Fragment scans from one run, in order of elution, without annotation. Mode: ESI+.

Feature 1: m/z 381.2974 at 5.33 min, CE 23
- trace (up to 4%): 218.8226
- dominant (over 50%): 381.2977

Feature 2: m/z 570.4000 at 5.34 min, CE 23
- minor (4 to 15%): 110.9380; 147.0342; 228.9637; 301.8930; 357.0659; 417.4212
- major (15 to 50%): 293.1019; 371.2276
- dominant (over 50%): 311.1126

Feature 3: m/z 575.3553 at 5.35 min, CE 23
- trace (up to 4%): 463.2293
- dominant (over 50%): 575.3548

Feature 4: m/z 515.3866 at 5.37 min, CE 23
- trace (up to 4%): 88.9782; 132.8515; 207.1604; 384.3920; 457.4275
- minor (4 to 15%): 497.3744
- major (15 to 50%): 104.1070; 184.0733
- dominant (over 50%): 515.3865

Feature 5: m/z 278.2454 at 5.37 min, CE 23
- minor (4 to 15%): 103.9435; 167.9564; 195.9086; 228.9714; 258.9787
- dominant (over 50%): 278.2453

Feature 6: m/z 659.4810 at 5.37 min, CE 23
- major (15 to 50%): 243.1516; 385.3685; 614.6437; 631.5322; 646.0803
- dominant (over 50%): 177.1122; 221.1385

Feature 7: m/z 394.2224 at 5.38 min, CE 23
- major (15 to 50%): 57.0376; 203.1009
- dominant (over 50%): 202.0895; 228.9643

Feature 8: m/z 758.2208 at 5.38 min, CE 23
- minor (4 to 15%): 115.0754; 167.0561; 184.0734; 225.0435; 261.2784; 295.1048; 325.2103; 360.3109; 444.1967; 445.1212; 592.7099
- major (15 to 50%): 149.0452; 221.0842; 239.0958; 281.0508; 341.0187; 355.0702; 359.0290
- dominant (over 50%): 299.0616; 415.0364; 429.0887; 503.1073

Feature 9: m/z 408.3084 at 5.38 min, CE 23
- major (15 to 50%): 75.0108; 139.9160; 251.0974; 408.3028
- dominant (over 50%): 202.0895; 228.9696; 250.1779

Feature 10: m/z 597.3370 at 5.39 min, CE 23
- trace (up to 4%): 109.1467; 216.1933; 244.1697; 348.9791; 453.8694; 472.7895; 550.9853
- dominant (over 50%): 597.3364

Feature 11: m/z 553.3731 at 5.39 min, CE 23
- major (15 to 50%): 116.1082; 130.1662; 275.0911
- dominant (over 50%): 203.0854; 293.1021; 311.1132

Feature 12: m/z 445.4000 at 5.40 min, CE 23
- major (15 to 50%): 100.9629; 113.9003; 132.8553; 138.1210; 156.9543; 158.1237; 203.1294; 317.7328
- dominant (over 50%): 202.0896; 359.0292

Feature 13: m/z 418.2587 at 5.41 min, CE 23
- dominant (over 50%): 81.0390; 121.1198; 154.1118; 269.2335; 311.2560

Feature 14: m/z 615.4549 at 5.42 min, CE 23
- major (15 to 50%): 176.9504; 177.1126; 221.1384; 300.0799; 311.0563; 353.2187
- dominant (over 50%): 133.0860

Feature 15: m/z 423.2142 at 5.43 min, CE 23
- trace (up to 4%): 89.0597; 98.9878; 104.1083; 105.8557; 106.9673; 132.0779; 222.0782
- dominant (over 50%): 423.2141

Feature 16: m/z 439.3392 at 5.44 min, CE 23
- trace (up to 4%): 327.2225; 420.7273
- dominant (over 50%): 439.3396

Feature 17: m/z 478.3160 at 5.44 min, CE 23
- major (15 to 50%): 123.1333; 131.0288
- dominant (over 50%): 66.0937; 159.0688; 202.0895; 217.8637; 228.9700

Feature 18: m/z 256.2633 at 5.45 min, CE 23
- dominant (over 50%): 256.2633

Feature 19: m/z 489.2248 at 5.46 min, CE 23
- trace (up to 4%): 71.9899; 114.9447; 194.8259; 295.9382; 311.2607; 317.6790; 338.4111; 418.9988; 428.9258
- minor (4 to 15%): 377.1887; 433.2516
- dominant (over 50%): 489.2259

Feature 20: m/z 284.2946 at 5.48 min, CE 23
- trace (up to 4%): 202.0781
- dominant (over 50%): 284.2946

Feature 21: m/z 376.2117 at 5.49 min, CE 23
- dominant (over 50%): 140.0108; 206.7936; 209.7524; 248.2365; 288.9644; 376.2120

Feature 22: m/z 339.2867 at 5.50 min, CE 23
- trace (up to 4%): 339.1547
- dominant (over 50%): 339.2869

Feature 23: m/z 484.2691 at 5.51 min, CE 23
- minor (4 to 15%): 54.9329; 89.0596; 125.8304; 271.7460; 319.0903; 376.8896; 456.3763
- major (15 to 50%): 428.2878
- dominant (over 50%): 484.2742

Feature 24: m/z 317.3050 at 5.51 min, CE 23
- major (15 to 50%): 51.9175
- dominant (over 50%): 285.2973

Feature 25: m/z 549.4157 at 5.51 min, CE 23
- dominant (over 50%): 133.0856; 217.7767; 531.2536

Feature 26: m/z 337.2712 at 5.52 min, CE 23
- trace (up to 4%): 52.4167; 57.0920; 68.3527; 82.5073
- minor (4 to 15%): 51.4586; 60.6209; 80.2172; 80.9890; 149.4191; 215.2528
- dominant (over 50%): 337.2720

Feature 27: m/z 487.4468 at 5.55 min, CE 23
- dominant (over 50%): 59.8954; 144.1689; 229.0414; 343.2377; 445.7755; 479.7964

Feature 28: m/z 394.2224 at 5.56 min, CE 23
- dominant (over 50%): 55.2223; 55.8032; 102.1535; 104.6518; 133.6391; 228.9663; 246.7148; 266.4854; 269.6200

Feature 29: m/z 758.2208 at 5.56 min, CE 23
- minor (4 to 15%): 167.0554; 202.0893; 220.8185; 225.0430; 228.9642; 239.0951; 295.1048; 299.0817; 308.7818; 341.0178; 345.0710; 429.1672; 666.5776
- major (15 to 50%): 149.0450; 184.0733; 221.0843; 359.0275; 415.0368
- dominant (over 50%): 281.0509; 299.0616; 355.0694; 429.0880; 503.1074

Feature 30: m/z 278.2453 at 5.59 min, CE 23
- minor (4 to 15%): 66.9877; 70.9409; 110.8954; 149.0235; 236.1076; 240.2573; 248.8312
- dominant (over 50%): 278.2451

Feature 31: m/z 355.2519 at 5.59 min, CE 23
- minor (4 to 15%): 85.9000; 114.0799; 225.0310; 257.8428; 265.1063
- major (15 to 50%): 73.0469; 91.0574
- dominant (over 50%): 285.0097; 295.1940; 313.2044

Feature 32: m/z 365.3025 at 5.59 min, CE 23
- dominant (over 50%): 365.3025

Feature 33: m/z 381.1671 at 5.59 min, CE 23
- trace (up to 4%): 381.1686
- dominant (over 50%): 381.2971

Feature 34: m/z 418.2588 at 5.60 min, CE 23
- dominant (over 50%): 87.1090; 194.9253; 202.0896; 308.8737; 364.2755; 365.3193; 413.9304

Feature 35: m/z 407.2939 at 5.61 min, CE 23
- trace (up to 4%): 202.0896
- dominant (over 50%): 407.2939

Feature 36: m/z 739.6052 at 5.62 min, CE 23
- major (15 to 50%): 136.0624; 202.1213; 228.9674; 384.6727; 607.4155
- dominant (over 50%): 184.0730; 399.2974; 437.1265; 665.5544; 679.5839

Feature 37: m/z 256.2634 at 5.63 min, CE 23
- dominant (over 50%): 256.2631

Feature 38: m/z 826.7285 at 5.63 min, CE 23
- dominant (over 50%): 102.1277

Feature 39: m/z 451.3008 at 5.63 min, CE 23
- dominant (over 50%): 451.3009

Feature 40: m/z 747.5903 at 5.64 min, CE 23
- trace (up to 4%): 184.0736; 202.0895; 407.2945
- dominant (over 50%): 747.5912

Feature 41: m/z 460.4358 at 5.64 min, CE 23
- dominant (over 50%): 79.9309; 90.9863; 117.0505; 161.1554; 228.9605; 323.2257

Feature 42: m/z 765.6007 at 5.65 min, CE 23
- major (15 to 50%): 87.0910; 89.9884; 153.1014; 202.0893; 203.8640; 206.1018; 278.9037; 381.2965; 429.2795; 470.9172; 570.4002; 747.5914
- dominant (over 50%): 184.0737

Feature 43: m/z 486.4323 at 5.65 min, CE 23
- major (15 to 50%): 87.9822; 117.8735; 119.9134; 127.0277; 374.2197; 398.3660; 469.1826
- dominant (over 50%): 88.9782; 429.2766

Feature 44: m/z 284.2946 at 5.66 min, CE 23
- dominant (over 50%): 284.2944

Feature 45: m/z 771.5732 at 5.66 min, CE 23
- major (15 to 50%): 455.0363
- dominant (over 50%): 115.0756; 184.0736; 202.0895; 203.0704; 292.6845; 309.8048; 462.0113

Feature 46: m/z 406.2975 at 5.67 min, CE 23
- trace (up to 4%): 50.9737; 71.9765; 177.9823; 178.2166; 240.1864
- dominant (over 50%): 406.2972

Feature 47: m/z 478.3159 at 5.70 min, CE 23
- major (15 to 50%): 161.0905
- dominant (over 50%): 79.0653; 88.9781; 93.9624; 202.0895; 221.8500; 222.1854; 228.9644

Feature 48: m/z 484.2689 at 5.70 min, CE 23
- minor (4 to 15%): 61.8880; 81.9308; 89.0598; 399.1809; 467.3575
- major (15 to 50%): 428.2874
- dominant (over 50%): 484.2750

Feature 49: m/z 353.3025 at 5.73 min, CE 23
- dominant (over 50%): 353.3020

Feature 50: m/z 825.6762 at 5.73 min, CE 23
- major (15 to 50%): 117.0914; 230.8084; 231.8669; 244.9540; 273.3101
- dominant (over 50%): 175.1328; 184.0729; 228.9613

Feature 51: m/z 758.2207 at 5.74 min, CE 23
- minor (4 to 15%): 101.0786; 111.0493; 149.0453; 167.0556; 221.0849; 225.0430; 232.9937; 294.9987; 295.1034; 341.0190; 455.2693; 485.2319; 567.2831; 758.2192
- major (15 to 50%): 184.0732; 239.0956; 281.0511; 355.0701; 359.0286; 415.0368
- dominant (over 50%): 299.0617; 429.0885; 503.1069

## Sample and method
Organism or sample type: Homo sapiens
MS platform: Thermo Orbitrap Exploris 240
Sample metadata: treatment: HCMV infection (TB40/E-GFP); time: 48 hours post infection; material: cultured fibroblast cells; strain: HFF-hTERT fibroblasts; sample source: Primary human fibroblast cells (HFF)
Data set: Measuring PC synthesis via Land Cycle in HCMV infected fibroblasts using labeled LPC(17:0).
